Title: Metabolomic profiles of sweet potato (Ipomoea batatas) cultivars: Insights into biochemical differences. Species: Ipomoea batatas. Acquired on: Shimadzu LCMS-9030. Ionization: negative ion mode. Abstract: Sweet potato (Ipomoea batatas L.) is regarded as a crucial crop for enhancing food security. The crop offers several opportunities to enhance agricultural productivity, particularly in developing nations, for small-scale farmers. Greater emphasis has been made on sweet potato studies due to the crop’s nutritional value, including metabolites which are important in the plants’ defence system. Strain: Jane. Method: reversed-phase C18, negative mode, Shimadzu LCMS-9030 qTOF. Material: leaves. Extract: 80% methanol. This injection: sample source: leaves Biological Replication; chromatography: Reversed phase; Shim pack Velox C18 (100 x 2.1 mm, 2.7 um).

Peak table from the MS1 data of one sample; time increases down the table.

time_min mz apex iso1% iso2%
4.12 611.2343 2.1e3 - -
4.12 516.2327 1.8e3 - -
4.12 601.1933 1.8e3 - -
4.12 613.1960 1.2e3 - -
4.12 622.2048 1.2e3 - -
4.12 604.3029 1.2e3 - -
4.13 431.1923 2.4e3 - -
4.13 525.1634 2.0e3 45 -
4.13 479.1178 1.9e3 35 -
4.13 935.4353 1.8e3 - -
4.13 621.2863 1.5e3 - -
4.13 507.1884 2.2e3 - -
4.13 605.3188 1.5e3 - -
4.13 455.1577 1.4e3 - -
4.13 667.3008 1.2e3 - -
4.13 493.1119 1.0e3 - -
4.13 552.2552 1.3e3 - -
4.13 641.2483 1.2e3 - -
4.13 519.1498 1.1e3 - -
4.13 465.2692 1.1e3 - -
4.14 535.1830 3.2e3 48 -
4.14 823.5567 2.6e3 - -
4.14 411.1656 2.3e3 - -
4.14 869.3457 2.1e3 49 -
4.14 601.2870 1.1e3 - -
4.14 531.1510 2.1e3 47 -
4.14 495.1910 1.7e3 - -
4.14 727.3538 1.6e3 - -
4.14 591.1753 1.6e3 - -
4.14 301.0842 1.5e3 - -
4.14 619.2851 1.4e3 - -
4.14 377.1819 1.4e3 - -
4.14 707.2822 1.4e3 - -
4.14 507.2812 1.3e3 - -
4.14 509.2052 1.3e3 - -
4.15 409.1538 3.4e3 29 -
4.15 711.2317 2.1e3 44 -
4.15 399.1661 1.3e3 - -
4.15 775.2901 1.1e3 - -
4.15 824.5606 1.6e3 - -
4.15 662.2547 1.5e3 - -
4.15 639.2324 1.2e3 - -
4.15 524.2097 1.1e3 - -
4.15 695.2905 1.1e3 - -
4.15 494.2128 1.0e3 - -
4.16 567.2099 3.8e3 36 -
4.16 610.2071 3.1e3 37 -
4.16 481.1732 2.5e3 33 -
4.16 263.1290 1.5e3 - -
4.16 579.2909 1.4e3 - -
4.16 487.2202 1.3e3 - -
4.16 449.2038 1.1e3 - -
4.16 675.2324 1.1e3 - -
4.16 374.1906 3.6e3 18 -
4.16 661.2521 3.1e3 - -
4.16 621.3039 2.3e3 - -
4.16 673.3088 2.1e3 - -
4.16 516.2495 2.1e3 - -
4.16 707.2702 1.6e3 - -
4.16 480.1819 1.3e3 - -
4.16 389.2548 2.9e3 - -
4.16 459.1876 2.0e3 - -
4.16 621.3125 1.9e3 - -
4.16 537.2000 1.8e3 - -
4.16 691.2636 1.4e3 - -
4.16 425.1469 1.4e3 - -
4.16 387.2395 1.0e3 - -
4.17 333.1091 2.8e3 - -
4.17 637.2880 1.9e3 - -
4.17 469.2204 1.8e3 - -
4.17 557.1922 3.7e3 - -
4.17 415.1980 2.8e3 29 -
4.17 620.1982 1.5e3 - -
4.17 836.3470 1.5e3 - -
4.17 749.2684 1.5e3 - -
4.17 565.2325 1.4e3 - -
4.17 640.3408 1.2e3 67 -
4.17 615.2705 1.1e3 - -
4.18 724.6581 3.5e3 - -
4.18 596.3092 2.2e3 - -
4.18 418.1909 2.1e3 - -
4.18 678.1592 1.8e3 - -
4.18 724.2452 1.2e3 - -
4.18 431.2655 1.0e3 - -
4.18 724.3228 1.0e3 - -
4.18 725.3428 3.5e3 47 -
4.18 515.2185 1.4e3 - -
4.18 447.2084 1.4e3 - -
4.19 775.4741 2.4e3 47 -
4.19 604.2129 2.4e3 - -
4.19 596.8121 1.5e3 53 -
4.19 714.6116 1.5e3 - -
4.19 579.2827 1.2e3 - -
4.19 558.1954 1.2e3 - -
4.19 799.2829 1.2e3 - -
4.19 761.2669 1.1e3 - -
4.19 675.3233 1.1e3 - -
4.19 835.3431 3.2e3 - -
4.19 791.4919 3.1e3 47 -
4.19 677.3312 1.7e3 - -
4.19 711.3979 1.7e3 48 50
4.19 617.2760 1.5e3 - -
4.19 725.2465 1.3e3 - -
4.19 725.3024 1.2e3 - -
4.19 735.2870 1.1e3 - -
4.20 659.2373 1.2e3 - -
4.20 620.2081 1.2e3 - -
4.20 789.4829 1.1e3 - -
4.20 605.2238 2.9e3 - -
4.20 689.2484 1.1e3 - -
4.20 423.1683 3.1e3 29 -
4.20 683.2882 2.1e3 - -
4.20 990.6268 1.3e3 - -
4.20 837.3513 1.0e3 - -
4.21 533.2042 1.6e3 - -
4.21 639.2221 1.5e3 - -
4.21 714.5972 1.2e3 - -
4.21 417.0659 1.1e3 - -
4.21 641.2507 1.1e3 - -
4.21 619.2045 2.9e3 - -
4.21 887.4509 1.9e3 47 -
4.21 724.6272 1.7e3 - -
4.21 751.1896 1.6e3 - -
4.21 714.3458 1.1e3 - -
4.21 725.2132 1.1e3 - -
4.21 989.6232 1.8e3 40 -
4.21 547.2257 1.4e3 - -
4.21 741.2403 1.3e3 - -
4.21 319.1667 1.3e3 - -
4.21 715.6082 1.3e3 - -
4.21 699.2515 1.2e3 - -
4.21 717.2803 1.2e3 - -
4.22 467.2142 4.2e3 26 -
4.22 408.1205 4.2e3 - -
4.22 661.2154 2.1e3 - -
4.22 466.1813 1.9e3 - -
4.22 609.3128 1.6e3 - -
4.22 559.2753 1.2e3 - -
4.22 525.2355 1.1e3 - -
4.22 715.3548 1.8e3 - -
4.22 571.2347 1.7e3 - -
4.22 677.2495 1.5e3 - -
4.22 713.6389 1.2e3 - -
4.22 643.2044 1.2e3 - -
4.22 606.2292 1.1e3 - -
4.23 713.3380 1.9e3 - -
4.23 275.1136 1.7e3 - -
4.23 561.2841 1.6e3 - -
4.23 373.2600 1.4e3 - -
4.23 677.2843 1.1e3 - -
4.23 573.2383 2.4e3 - -
4.23 438.1584 1.8e3 - -
4.23 639.2669 1.5e3 - -
4.23 596.2800 1.5e3 - -
4.23 459.2612 1.5e3 40 -
4.23 649.3059 1.4e3 - -
4.23 537.2078 1.3e3 - -
4.23 612.1823 1.2e3 - -
4.23 595.2054 1.1e3 - -
4.23 512.2587 1.1e3 - -
4.23 531.2247 1.6e3 - -
4.23 312.1202 1.6e3 - -
4.23 562.2013 1.0e3 - -
4.24 591.2080 2.5e3 - -
4.24 375.2760 1.3e3 - -
4.24 668.2952 1.2e3 - -
4.24 555.2454 1.2e3 - -
4.24 699.2630 1.2e3 - -
4.24 745.2731 3.7e3 - -
4.24 701.2676 3.3e3 - -
4.24 620.2815 3.1e3 - -
4.24 569.2242 2.7e3 - -
4.24 335.1176 2.1e3 - -
4.24 453.2236 1.6e3 - -
4.24 787.3776 1.5e3 51 -
4.24 747.2799 1.4e3 - -
4.24 761.2613 1.3e3 - -
4.24 797.2704 1.0e3 - -
4.24 513.2024 3.3e3 28 -
4.24 595.2781 3.1e3 - -
4.24 511.2558 2.9e3 - -
4.24 557.2615 2.4e3 - -
4.24 707.2923 2.1e3 47 -
4.24 641.2415 1.8e3 - -
4.24 703.2587 1.8e3 - -
4.24 516.2511 1.3e3 - -
4.24 627.2708 1.1e3 - -
4.25 429.2044 2.3e3 29 -
4.25 549.3282 2.0e3 - -
4.25 753.2951 1.9e3 42 -
4.25 623.3296 1.7e3 - -
4.25 421.2085 1.2e3 - -
4.25 559.1834 3.8e3 33 -
4.25 673.2533 1.8e3 - -
4.25 291.0908 1.1e3 - -
4.26 603.2903 2.5e3 - -
4.26 746.2767 1.9e3 - -
4.26 563.3086 1.7e3 - -
4.26 601.2742 1.2e3 - -
4.26 521.2050 1.2e3 - -
